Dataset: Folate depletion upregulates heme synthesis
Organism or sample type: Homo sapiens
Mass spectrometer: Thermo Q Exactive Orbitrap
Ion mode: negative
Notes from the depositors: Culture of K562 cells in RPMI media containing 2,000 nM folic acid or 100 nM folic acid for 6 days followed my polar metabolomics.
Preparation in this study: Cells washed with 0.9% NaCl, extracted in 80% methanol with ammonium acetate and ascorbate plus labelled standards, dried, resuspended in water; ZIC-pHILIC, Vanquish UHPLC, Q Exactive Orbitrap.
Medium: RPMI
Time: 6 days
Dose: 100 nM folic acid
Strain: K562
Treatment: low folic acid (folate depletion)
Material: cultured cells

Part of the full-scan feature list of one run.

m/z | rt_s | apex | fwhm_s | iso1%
802.738 | 1144 | 4.6e5 | 28 | -
950.690 | 1144 | 4.3e5 | 19 | -
295.405 | 1144 | 3.7e5 | 19 | -
739.260 | 1144 | 3.6e5 | 17 | 47
873.382 | 1144 | 3.4e5 | 19 | -
860.051 | 1144 | 3.2e5 | 30 | -
480.852 | 1144 | 2.8e5 | 18 | -
732.093 | 1144 | 2.7e5 | 21 | -
228.941 | 1144 | 2.7e5 | 11 | -
895.372 | 1144 | 2.7e5 | 19 | -
898.209 | 1144 | 2.5e5 | 11 | -
266.929 | 1144 | 2.5e5 | 21 | -
792.244 | 1144 | 2.1e5 | 21 | -
789.741 | 1144 | 1.5e5 | 19 | -
389.877 | 1144 | 1.5e5 | 11 | -
190.955 | 1144 | 1.5e5 | 26 | -
362.891 | 1144 | 1.4e5 | 16 | -
162.966 | 1144 | 1.2e5 | 19 | -
439.862 | 1144 | 1.2e5 | 6 | -
449.861 | 1144 | 1.1e5 | 17 | -
369.385 | 1144 | 1.0e5 | 6 | -
489.853 | 1144 | 1.0e5 | 13 | -
335.397 | 1144 | 1.0e5 | 9 | -
73.029 | 1144 | 8.6e4 | 83 | -
228.840 | 1144 | 7.8e4 | 9 | -
82.087 | 1144 | 7.6e4 | 11 | -
368.884 | 1146 | 6.1e5 | 19 | -
372.893 | 1146 | 1.8e5 | 31 | -
270.928 | 1146 | 1.0e5 | 19 | -
526.827 | 1147 | 6.6e5 | 14 | 10
686.279 | 1147 | 4.2e5 | 13 | -
164.964 | 1147 | 2.9e5 | 24 | -
122.972 | 1147 | 2.9e5 | 15 | -
772.749 | 1147 | 1.5e5 | 13 | -
898.709 | 1147 | 1.3e5 | 17 | -
296.919 | 1147 | 1.2e5 | 20 | -
188.870 | 1147 | 1.0e5 | 15 | -
767.752 | 1147 | 9.9e4 | 9 | -
419.867 | 1147 | 9.7e4 | 10 | -
648.119 | 1147 | 9.7e4 | 15 | -
100.001 | 1147 | 9.6e4 | 13 | -
122.931 | 1147 | 8.9e4 | 24 | -
228.922 | 1149 | 2.9e5 | 11 | -
386.881 | 1149 | 1.5e5 | 9 | -
336.889 | 1149 | 1.3e5 | 9 | -
438.865 | 1149 | 1.2e5 | 32 | -
347.863 | 1149 | 9.5e4 | 13 | -
303.902 | 1149 | 9.5e4 | 5 | -
692.785 | 1149 | 7.9e4 | 17 | -
291.895 | 1151 | 1.4e5 | 15 | -
228.947 | 1151 | 1.1e5 | 4 | -
328.879 | 1151 | 1.1e5 | 34 | -
845.728 | 1151 | 8.3e4 | 9 | -
200.957 | 1153 | 1.8e5 | 45 | -
188.951 | 1153 | 1.4e5 | 15 | -
944.023 | 1153 | 1.0e5 | 13 | -
334.879 | 1153 | 9.4e4 | 6 | -
898.209 | 1155 | 8.4e4 | 13 | -
966.015 | 1157 | 9.0e4 | 9 | -
180.958 | 1160 | 1.0e5 | 17 | -
140.966 | 1162 | 8.3e4 | 22 | -
640.781 | 1166 | 1.5e5 | 7 | -
673.768 | 1166 | 1.4e5 | 7 | -
693.765 | 1166 | 1.2e5 | 8 | 21
746.747 | 1166 | 1.1e5 | 7 | -
620.785 | 1166 | 9.3e4 | 8 | -
799.730 | 1166 | 8.8e4 | 7 | -
852.715 | 1166 | 7.7e4 | 9 | -
456.834 | 1168 | 2.5e5 | 8 | -
408.855 | 1168 | 2.3e5 | 8 | 12
628.772 | 1168 | 2.0e5 | 7 | -
840.703 | 1168 | 1.8e5 | 9 | -
522.805 | 1168 | 1.7e5 | 7 | -
355.873 | 1168 | 1.6e5 | 5 | 10
375.869 | 1168 | 1.4e5 | 9 | -
562.799 | 1168 | 1.2e5 | 7 | -
648.768 | 1168 | 8.9e4 | 4 | -
310.877 | 1169 | 5.2e5 | 10 | 3
416.842 | 1169 | 4.4e5 | 8 | 5
350.870 | 1169 | 3.9e5 | 9 | 5
244.905 | 1170 | 8.4e5 | 10 | 3
472.808 | 1170 | 1.6e5 | 7 | -
644.745 | 1170 | 1.5e5 | 5 | -
538.779 | 1170 | 1.5e5 | 6 | -
424.829 | 1170 | 1.4e5 | 4 | 15
363.859 | 1170 | 9.2e4 | 5 | -
578.773 | 1170 | 9.1e4 | 5 | -
432.816 | 1172 | 3.1e5 | 7 | -
135.030 | 1173 | 6.1e5 | 20 | 4
366.844 | 1173 | 3.2e5 | 7 | -
448.789 | 1173 | 2.7e5 | 7 | -
118.957 | 1173 | 2.6e5 | 7 | -
178.934 | 1173 | 1.5e5 | 13 | -
554.754 | 1173 | 1.5e5 | 5 | -
488.782 | 1173 | 1.4e5 | 7 | -
140.940 | 1173 | 1.3e5 | 9 | -
326.851 | 1174 | 4.3e5 | 8 | 3
504.756 | 1174 | 1.1e5 | 7 | -
570.728 | 1174 | 1.0e5 | 7 | -
382.818 | 1175 | 2.7e5 | 8 | 5
464.763 | 1175 | 2.3e5 | 9 | 5
200.942 | 1175 | 1.5e5 | 28 | -
586.702 | 1175 | 1.1e5 | 7 | -
342.825 | 1176 | 5.2e5 | 13 | 3
520.729 | 1176 | 1.0e5 | 8 | -
182.931 | 1177 | 7.5e5 | 28 | -
95.986 | 1177 | 4.3e5 | 9 | -
398.792 | 1177 | 3.1e5 | 15 | -
156.952 | 1177 | 2.4e5 | 20 | -
602.676 | 1177 | 9.3e4 | 8 | -
482.735 | 1178 | 8.5e4 | 14 | -
480.737 | 1179 | 2.6e5 | 14 | -
536.703 | 1179 | 1.5e5 | 10 | -
618.651 | 1179 | 1.2e5 | 13 | 10
400.790 | 1179 | 7.9e4 | 12 | -
222.885 | 1180 | 5.7e5 | 23 | -
320.843 | 1184 | 2.4e5 | 20 | -
416.764 | 1184 | 2.1e5 | 21 | 5
552.677 | 1184 | 1.7e5 | 30 | 7
596.668 | 1184 | 1.4e5 | 17 | -
296.823 | 1184 | 1.2e5 | 15 | -
116.955 | 1184 | 1.1e5 | 9 | -
194.908 | 1184 | 9.3e4 | 15 | -
116.956 | 1184 | 9.1e4 | 9 | -
238.884 | 1184 | 8.0e4 | 25 | -
496.711 | 1186 | 4.7e5 | 22 | 6
612.644 | 1186 | 2.4e5 | 20 | 8
298.861 | 1186 | 2.3e5 | 15 | -
172.926 | 1186 | 1.9e5 | 22 | -
172.917 | 1186 | 1.4e5 | 35 | -
438.772 | 1186 | 1.4e5 | 14 | -
177.931 | 1186 | 1.2e5 | 17 | -
636.623 | 1186 | 1.1e5 | 26 | -
458.756 | 1186 | 1.1e5 | 14 | -
260.905 | 1186 | 1.1e5 | 22 | -
221.890 | 1186 | 9.4e4 | 23 | -
141.974 | 1186 | 8.6e4 | 20 | -
116.963 | 1186 | 7.6e4 | 26 | -
414.766 | 1187 | 5.7e5 | 21 | 4
634.625 | 1187 | 1.8e5 | 26 | -
156.913 | 1188 | 6.4e5 | 22 | -
216.916 | 1188 | 3.9e5 | 20 | -
74.968 | 1188 | 3.7e5 | 24 | -
240.857 | 1188 | 2.1e5 | 20 | -
650.599 | 1188 | 2.0e5 | 22 | -
568.652 | 1188 | 1.9e5 | 20 | 9
652.597 | 1188 | 1.3e5 | 19 | 8
254.862 | 1188 | 9.9e4 | 28 | -
554.677 | 1188 | 9.1e4 | 27 | -
750.558 | 1188 | 8.2e4 | 20 | -
516.681 | 1188 | 8.1e4 | 16 | -
772.540 | 1188 | 7.7e4 | 28 | 50
98.949 | 1188 | 7.5e4 | 13 | -
512.685 | 1189 | 6.4e5 | 19 | 7
614.642 | 1189 | 1.3e5 | 19 | -
434.735 | 1189 | 7.8e4 | 15 | -
436.774 | 1190 | 4.0e5 | 15 | -
338.815 | 1190 | 3.8e5 | 16 | 5
474.730 | 1190 | 3.4e5 | 17 | 6
254.871 | 1190 | 1.4e5 | 22 | -
378.769 | 1190 | 1.2e5 | 17 | -
314.851 | 1190 | 9.6e4 | 22 | -
236.848 | 1190 | 9.3e4 | 21 | -
236.851 | 1190 | 8.0e4 | 14 | -
536.728 | 1190 | 7.7e4 | 15 | -
94.993 | 1208 | 4.2e5 | 59 | -
235.121 | 1209 | 1.6e5 | 66 | -
382.818 | 1214 | 1.2e5 | 18 | -
464.763 | 1215 | 9.2e4 | 14 | -
94.993 | 1216 | 4.4e5 | 13 | -
100.985 | 1216 | 3.4e5 | 13 | -
260.879 | 1216 | 2.7e5 | 21 | -
90.971 | 1216 | 1.9e5 | 68 | -
326.851 | 1219 | 1.5e5 | 22 | -
120.972 | 1225 | 1.5e5 | 42 | -
94.993 | 1254 | 4.6e5 | 33 | -
